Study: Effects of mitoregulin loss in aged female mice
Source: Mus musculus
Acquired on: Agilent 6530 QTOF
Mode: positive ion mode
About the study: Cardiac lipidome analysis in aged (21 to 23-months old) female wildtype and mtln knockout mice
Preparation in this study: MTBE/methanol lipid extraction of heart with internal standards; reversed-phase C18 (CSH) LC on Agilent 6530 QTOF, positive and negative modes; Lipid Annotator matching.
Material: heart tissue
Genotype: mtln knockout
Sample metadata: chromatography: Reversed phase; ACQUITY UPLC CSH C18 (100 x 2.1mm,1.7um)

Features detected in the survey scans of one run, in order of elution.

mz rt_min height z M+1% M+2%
664.589 9.96 6.9e3 1 50 -
776.653 9.96 4.4e3 1 54 -
685.515 9.97 4.6e3 1 54 22
618.581 10.00 6.7e3 1 43 -
596.599 10.01 6.5e3 1 42 13
631.552 10.01 4.6e3 1 43 -
666.685 10.01 4.0e3 1 49 21
638.655 10.01 3.9e3 1 54 -
242.284 10.02 2.6e3 - - -
668.476 10.03 8.3e3 2 87 -
669.978 10.05 3.4e3 - - -
445.984 10.06 1.9e3 3 96 -
685.438 10.08 2.6e3 1 54 34
227.205 10.08 2.5e3 - - -
261.131 10.09 6.9e3 1 13 -
305.157 10.09 2.2e3 - - -
732.589 10.09 2.0e3 1 44 -
331.160 10.12 6.1e3 1 21 -
225.209 10.12 6.0e3 - - -
239.224 10.12 4.9e3 1 19 36
413.267 10.12 2.0e3 - - -
630.580 10.13 1.2e4 1 44 12
317.145 10.13 1.0e4 1 16 -
608.599 10.13 7.4e3 1 39 11
131.162 10.13 5.1e3 - - -
211.193 10.13 3.1e3 - - -
608.597 10.14 6.7e3 1 43 12
918.692 10.14 2.3e3 1 69 31
303.129 10.15 6.3e3 1 16 -
217.104 10.15 5.3e3 - - -
798.680 10.15 2.2e3 1 62 -
820.664 10.18 3.9e3 - - -
662.606 10.18 2.9e3 1 46 -
758.590 10.18 2.3e3 - - -
832.241 10.19 3.0e3 1 75 70
695.559 10.19 2.8e3 1 49 20
619.430 10.19 2.0e3 1 57 -
685.535 10.20 5.2e3 1 48 -
680.580 10.21 5.5e3 1 42 -
701.513 10.21 2.4e3 1 52 -
841.712 10.22 3.1e3 1 49 20
811.068 10.22 2.8e3 1 29 -
810.065 10.24 3.4e3 - - -
540.379 10.24 2.2e3 3 94 -
819.681 10.25 3.6e3 - - -
672.570 10.25 3.5e3 1 47 24
987.579 10.25 2.4e3 1 67 27
656.596 10.26 1.8e4 1 45 12
634.614 10.26 1.5e4 1 42 12
818.698 10.26 1.2e4 - - -
853.658 10.26 6.7e3 1 54 27
905.670 10.26 6.4e3 1 62 27
721.719 10.26 6.1e3 1 53 19
821.708 10.26 5.6e3 1 50 -
838.187 10.26 4.9e3 1 20 -
735.734 10.26 4.1e3 1 51 17
840.681 10.26 2.7e3 - - -
829.694 10.26 2.3e3 2 84 -
1471.288 10.26 2.2e3 1 97 57
727.530 10.26 1.9e3 - - -
706.600 10.27 4.6e3 1 46 -
922.666 10.27 2.5e3 1 62 29
935.664 10.27 2.0e3 1 58 -
616.598 10.27 2.0e3 - - -
776.669 10.27 1.9e3 1 61 -
856.593 10.28 2.2e3 1 57 -
711.551 10.29 3.5e3 1 51 16
1253.129 10.31 2.0e3 1 85 38
619.528 10.34 1.2e4 1 41 12
635.501 10.34 4.8e3 1 47 20
1216.063 10.34 3.1e3 1 75 35
661.518 10.35 2.3e3 - - -
579.536 10.35 1.9e3 - - -
614.572 10.37 9.1e3 1 43 -
888.533 10.37 6.7e3 1 87 49
681.486 10.37 2.8e3 - - -
118.086 10.38 2.7e4 - - -
806.570 10.38 1.5e4 - - -
640.588 10.38 1.0e4 1 47 -
317.145 10.38 7.9e3 - - -
844.680 10.38 6.5e3 1 63 -
303.129 10.38 5.8e3 - - -
792.562 10.38 5.4e3 - - -
894.695 10.38 4.4e3 - - -
808.581 10.38 4.4e3 - - -
787.658 10.38 4.3e3 - - -
871.506 10.38 4.2e3 1 83 55
811.612 10.38 3.3e3 - - -
876.648 10.38 3.2e3 - - -
502.320 10.38 3.1e3 - - -
758.577 10.38 2.7e3 - - -
813.677 10.38 2.6e3 - - -
790.577 10.38 2.5e3 - - -
761.594 10.38 2.4e3 - - -
476.324 10.38 2.4e3 - - -
634.765 10.39 2.6e3 - - -
893.489 10.40 5.2e3 1 85 -
645.544 10.41 5.5e3 - - -
766.573 10.41 2.9e3 - - -
840.686 10.46 5.8e3 1 81 -
666.609 10.46 2.7e3 - - -
194.117 10.47 5.2e3 - - -
749.547 10.48 7.6e3 - - -
727.567 10.50 4.3e3 1 68 -
735.734 10.51 2.5e4 1 52 16
749.750 10.51 2.3e4 1 50 15
786.607 10.51 3.1e3 - - -
766.562 10.51 3.0e3 - - -
654.638 10.51 2.9e3 - - -
787.649 10.51 2.8e3 - - -
828.661 10.51 2.6e3 - - -
801.682 10.51 2.4e3 - - -
870.695 10.52 1.1e4 1 54 18
807.574 10.52 7.8e3 1 47 -
758.573 10.52 2.6e3 - - -
358.367 10.52 2.3e3 - - -
761.590 10.52 2.2e3 - - -
664.457 10.52 2.1e3 - - -
670.612 10.53 2.5e4 - - -
630.618 10.53 9.5e3 1 51 22
782.571 10.53 3.2e3 1 52 -
502.318 10.53 3.1e3 1 39 -
672.617 10.53 2.9e3 - - -
811.604 10.53 2.9e3 - - -
788.627 10.53 2.8e3 - - -
802.653 10.53 2.8e3 - - -
330.336 10.53 2.5e3 - - -
790.571 10.53 2.1e3 - - -
709.719 10.54 2.7e4 1 54 14
723.734 10.54 2.4e4 1 52 14
812.697 10.54 1.5e4 1 64 31
604.604 10.54 1.4e4 1 40 -
818.716 10.54 7.2e3 1 33 -
793.563 10.54 2.4e3 - - -
119.089 10.54 2.1e3 - - -
695.702 10.56 4.3e3 1 48 -
852.652 10.56 3.1e3 1 67 -
681.485 10.56 2.8e3 - - -
606.618 10.56 2.8e3 1 34 -
547.121 10.56 1.9e3 - - -
660.570 10.57 7.3e3 1 43 21
594.583 10.57 3.6e3 1 44 -
681.689 10.57 2.9e3 1 58 -
628.621 10.57 2.6e3 1 41 -
476.321 10.57 2.1e3 - - -
1126.745 10.61 5.7e3 1 75 27
1196.825 10.61 4.6e3 1 79 40
1210.840 10.63 3.3e3 1 91 39
829.715 10.65 1.0e4 1 60 -
242.284 10.65 2.8e3 1 20 -
671.614 10.66 1.1e4 - - -
686.585 10.66 3.9e3 1 51 -
222.113 10.69 3.0e3 - - -
211.193 10.74 3.5e3 - - -
217.104 10.78 7.1e3 - - -
661.478 10.78 3.8e3 1 56 -
906.258 10.80 2.0e3 1 82 70
261.131 10.83 7.7e3 - - -
305.157 10.84 2.7e3 1 15 -
708.732 10.84 2.3e3 1 55 -
621.631 10.84 2.2e3 1 57 -
682.598 10.85 4.0e3 1 51 -
722.749 10.85 2.3e3 - - -
846.638 10.86 7.9e3 1 64 23
687.555 10.86 2.1e3 1 52 -
824.655 10.87 1.1e4 1 62 20
239.224 10.87 5.7e3 - - -
862.614 10.87 2.8e3 1 69 40
225.209 10.89 7.2e3 - - -
713.569 10.89 2.4e3 1 56 15
911.756 10.89 2.0e3 1 92 38
708.614 10.90 4.2e3 1 48 19
793.729 10.91 2.5e3 - - -
636.630 10.95 2.3e4 1 44 13
723.735 10.95 7.5e3 1 57 17
674.585 10.95 3.8e3 1 49 22
618.619 10.95 3.4e3 1 55 -
642.636 10.95 2.4e3 1 50 -
737.750 10.96 6.9e3 1 54 17
227.206 10.99 2.6e3 - - -
1028.789 11.03 5.3e3 1 55 35
846.696 11.04 7.5e3 1 56 22
842.698 11.04 4.4e3 - - -
1126.747 11.05 2.3e4 1 78 32
1196.825 11.05 1.3e4 1 80 34
1210.841 11.05 8.8e3 1 86 39
492.405 11.05 2.1e3 - - -
788.631 11.05 1.9e3 - - -
843.726 11.06 1.0e4 1 50 17
300.201 11.06 7.3e3 - - -
760.595 11.06 2.7e3 - - -
662.644 11.06 2.2e3 1 52 -
994.823 11.06 2.1e3 1 78 34
803.655 11.06 2.0e3 1 75 -
817.029 11.08 1.6e4 - - -
197.081 11.08 8.4e3 - - -
797.645 11.08 8.2e3 1 57 19
884.746 11.08 5.0e3 1 56 30
256.175 11.08 4.2e3 1 16 -
792.558 11.08 3.9e3 1 55 -
502.319 11.08 2.8e3 - - -
898.749 11.08 2.8e3 1 55 -
887.617 11.08 2.7e3 1 71 30
969.521 11.08 2.7e3 1 66 27
613.572 11.08 2.4e3 1 53 -
240.153 11.08 2.1e3 - - -
803.660 11.08 1.9e3 1 76 33
872.711 11.09 6.4e3 1 60 23
811.611 11.09 2.5e3 - - -
838.614 11.11 4.9e3 1 27 -
1231.927 11.12 2.1e3 1 88 -
642.604 11.14 4.7e3 1 50 -
239.224 11.22 6.0e3 - - -
241.221 11.22 2.2e3 - - -
317.145 11.23 1.6e4 - - -
331.160 11.23 9.0e3 - - -
659.643 11.24 4.6e3 1 57 19
760.765 11.24 3.9e3 1 56 18
681.626 11.24 2.9e3 1 53 18
227.206 11.24 2.6e3 - - -
225.209 11.25 7.4e3 - - -
746.749 11.25 3.6e3 1 59 21
305.157 11.25 2.5e3 - - -
261.131 11.27 7.3e3 - - -
688.602 11.31 4.7e3 - - -
1611.002 11.31 4.3e3 1 105 58
737.750 11.32 1.2e4 1 55 14
751.765 11.32 1.1e4 1 53 17
1154.777 11.32 2.9e3 1 82 31
919.734 11.32 2.1e3 1 67 -
1238.870 11.32 2.0e3 1 97 43
632.634 11.34 4.7e3 1 52 23
656.652 11.34 2.6e3 1 58 -
1224.852 11.34 2.4e3 1 100 49
1231.926 11.34 2.2e3 1 107 48
689.600 11.35 2.3e3 1 42 -
318.148 11.36 2.4e3 - - -
828.651 11.43 5.2e3 1 66 -
782.631 11.43 2.5e3 1 70 -
824.603 11.47 2.0e3 1 60 -
816.648 11.48 3.0e3 - - -
710.631 11.49 2.6e3 1 49 -
1512.989 11.57 5.3e3 1 90 49
736.644 11.57 3.2e3 - - -
908.750 11.57 2.0e3 1 70 -
1536.987 11.59 3.2e3 1 103 -
652.661 11.60 3.7e3 1 61 -
912.759 11.60 2.7e3 1 58 -
890.774 11.60 2.5e3 - - -
1589.946 11.61 3.0e3 1 101 55
762.658 11.61 2.8e3 - - -
1567.968 11.62 1.0e4 1 96 47
888.723 11.62 2.6e3 1 65 -
1545.978 11.63 2.4e4 1 102 49
839.672 11.63 7.4e3 - - -
914.736 11.63 3.1e3 - - -
916.778 11.63 2.2e3 1 62 -
259.242 11.64 3.2e3 - - -
599.555 11.64 3.1e3 1 58 -
205.195 11.64 3.0e3 - - -
885.599 11.64 2.8e3 - - -
699.535 11.64 2.4e3 - - -
409.382 11.64 2.4e3 - - -
388.255 11.64 2.3e3 - - -
251.128 11.64 2.1e3 - - -
815.012 11.66 3.1e4 - - -
868.718 11.66 2.9e4 1 63 23
713.551 11.66 8.6e3 1 54 19
645.488 11.66 8.3e3 1 48 -
198.083 11.66 7.3e3 1 15 -
535.379 11.66 6.4e3 1 40 20
854.697 11.66 6.3e3 1 60 24
455.316 11.66 5.9e3 1 34 -
467.316 11.66 5.7e3 1 40 -
237.112 11.66 5.5e3 - - -
577.425 11.66 5.3e3 1 46 17
777.618 11.66 5.3e3 1 71 26
801.640 11.66 3.9e3 1 63 -
815.299 11.66 3.3e3 - - -
191.179 11.66 3.2e3 - - -
135.117 11.66 3.1e3 - - -
373.238 11.66 2.9e3 - - -
826.673 11.66 2.9e3 1 68 45
205.192 11.66 2.8e3 - - -
387.253 11.66 2.8e3 - - -
853.687 11.66 2.6e3 - - -
507.348 11.66 2.5e3 1 43 -
163.148 11.66 2.4e3 - - -
273.257 11.66 2.3e3 - - -
245.224 11.66 2.3e3 - - -
231.209 11.66 2.1e3 - - -
894.734 11.67 1.4e4 1 67 -
523.378 11.67 5.9e3 1 40 -
603.441 11.67 5.4e3 1 48 21
591.441 11.67 5.3e3 1 43 16
509.363 11.67 4.9e3 1 37 -
659.504 11.67 4.7e3 1 49 -
441.300 11.67 4.7e3 1 34 -
327.304 11.67 4.4e3 1 30 -
399.254 11.67 4.3e3 1 34 -
109.102 11.67 4.1e3 - - -
671.504 11.67 3.6e3 1 61 29
177.163 11.67 3.5e3 - - -
331.181 11.67 3.5e3 - - -
263.128 11.67 2.7e3 - - -
217.195 11.67 2.6e3 - - -
341.320 11.67 2.5e3 - - -
575.409 11.67 2.3e3 1 46 -
245.227 11.67 2.3e3 - - -
203.179 11.67 2.1e3 - - -
123.117 11.67 2.1e3 - - -
477.446 11.67 1.9e3 - - -
231.211 11.67 1.9e3 - - -
1612.229 11.68 9.0e3 1 115 72
149.132 11.68 3.5e3 - - -
135.119 11.68 2.7e3 - - -
886.605 11.68 2.2e3 - - -
664.660 11.69 3.7e3 1 53 -
915.736 11.69 2.0e3 - - -
793.569 11.70 2.0e3 - - -
1613.007 11.72 2.3e3 1 89 58
1154.779 11.73 1.4e4 1 78 32
1589.020 11.73 6.0e3 1 105 58
1238.873 11.74 5.8e3 1 83 37
1224.857 11.75 9.5e3 1 81 37
1462.974 11.75 2.7e3 1 85 -
331.162 11.79 6.6e3 1 17 -
239.224 11.79 4.0e3 1 15 38
227.205 11.79 2.3e3 - - -
808.599 11.80 5.7e3 1 63 -
821.734 11.80 2.0e3 1 66 30
303.130 11.81 1.1e4 1 14 -
225.209 11.81 5.9e3 - - -
945.699 11.81 4.4e3 1 64 -
961.675 11.81 2.4e3 1 75 -
100.112 11.81 2.1e3 - - -
870.707 11.81 2.0e3 - - -
1539.004 11.82 8.7e3 1 96 -
1493.949 11.82 2.6e3 1 72 43
794.636 11.82 1.9e3 - - -
921.752 11.83 2.4e3 1 86 -
1447.961 11.83 2.1e3 1 92 46
1488.990 11.85 2.0e4 1 95 -
1464.990 11.85 1.0e4 1 91 45
1471.962 11.85 3.8e3 1 86 -
898.773 11.85 2.7e3 1 53 -
990.757 11.86 5.9e3 1 74 29
1040.773 11.86 3.0e3 1 70 30
762.655 11.86 2.7e3 1 55 -
885.766 11.87 2.2e3 - - -
1016.773 11.87 2.1e3 - - -
788.671 11.88 8.1e3 1 51 19
914.743 11.88 4.9e3 1 65 -
816.693 11.88 3.8e3 - - -
888.750 11.88 3.0e3 1 59 -
858.748 11.88 2.4e3 1 62 54
864.711 11.89 1.2e4 1 65 -
934.792 11.89 3.3e3 1 71 40
960.827 11.89 2.6e3 1 75 -
760.588 11.91 4.2e3 1 52 -
391.285 11.91 3.6e3 - - -
369.351 11.91 3.1e3 1 36 -
790.571 11.91 2.1e3 - - -
734.570 11.91 2.0e3 1 57 -
806.570 11.92 1.6e4 1 52 26
810.602 11.92 6.2e3 - - -
722.647 11.92 5.3e3 1 54 22
548.503 11.92 4.4e3 1 46 -
758.572 11.92 3.1e3 - - -
635.541 11.92 3.0e3 1 52 -
1535.937 11.92 2.9e3 1 83 54
830.569 11.92 2.2e3 1 62 -
736.660 11.92 2.2e3 1 50 -
832.587 11.92 2.1e3 - - -
940.743 11.93 9.2e3 1 68 -
1542.954 11.93 7.0e3 1 52 28
1503.986 11.93 4.7e3 1 90 45
838.692 11.93 3.8e3 - - -
782.571 11.93 3.6e3 - - -
786.603 11.93 3.1e3 - - -
892.723 11.94 1.5e4 1 67 -
792.562 11.94 5.0e3 1 54 -
654.639 11.94 2.0e3 1 43 -
1010.824 11.94 1.9e3 - - -
760.764 11.95 2.8e3 1 64 -
987.828 11.96 3.4e3 1 44 -
732.732 11.96 2.0e3 1 54 -
833.628 11.98 2.7e3 - - -
754.649 11.99 1.2e4 1 62 19
709.658 11.99 7.3e3 1 49 15
242.284 12.01 2.7e3 - - -
840.708 12.04 2.1e4 - - -
1523.992 12.04 7.2e3 1 92 50
1036.832 12.04 6.3e3 1 75 32
845.665 12.04 4.9e3 1 61 29
1050.849 12.04 3.2e3 1 74 34
1569.977 12.04 3.0e3 1 81 53
1032.825 12.04 2.5e3 1 57 -
861.637 12.04 2.1e3 1 67 -
1565.019 12.05 2.8e4 1 97 49
